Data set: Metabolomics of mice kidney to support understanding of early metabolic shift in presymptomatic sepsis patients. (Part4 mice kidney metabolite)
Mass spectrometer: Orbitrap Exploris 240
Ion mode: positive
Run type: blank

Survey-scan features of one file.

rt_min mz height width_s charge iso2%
0.08 117.959 3.8e5 6 - -
0.12 446.853 4.2e4 7 - -
0.13 271.883 3.4e4 16 - -
0.14 485.811 5.6e4 56 - -
0.14 415.846 4.3e4 10 1 -
0.14 476.817 2.9e4 6 - -
0.14 499.828 2.8e4 16 - -
0.14 401.866 2.6e4 15 - -
0.17 403.860 6.2e4 18 - -
0.17 220.118 2.7e4 28 - -
0.18 79.956 4.0e5 4 - -
0.18 173.029 2.1e5 25 - -
0.18 417.840 1.1e5 27 1 -
0.18 160.013 5.8e4 34 - -
0.18 211.108 2.7e4 35 - -
0.19 248.901 1.1e5 18 - -
0.20 97.966 9.6e4 24 - -
0.20 164.984 9.4e4 11 - -
0.20 158.017 7.0e4 30 - -
0.20 122.974 6.2e4 15 - -
0.20 149.985 4.5e4 10 - -
0.20 99.964 4.5e4 21 - -
0.20 364.834 2.9e4 11 - -
0.22 104.963 4.1e5 12 - -
0.22 135.969 4.1e5 37 - -
0.22 263.889 3.9e5 8 1 17
0.22 81.954 2.2e5 14 - -
0.22 96.982 2.2e5 15 - -
0.22 88.968 2.2e5 9 - -
0.22 282.883 2.0e5 8 - -
0.22 130.963 1.3e5 8 - -
0.22 281.899 1.2e5 12 - -
0.22 98.980 1.2e5 10 - -
0.22 118.979 9.6e4 11 - -
0.22 278.889 9.5e4 7 - -
0.22 246.862 9.0e4 9 - -
0.22 131.961 9.0e4 11 - -
0.22 262.878 6.9e4 8 - -
0.22 145.967 6.0e4 6 - -
0.22 136.989 5.7e4 11 - -
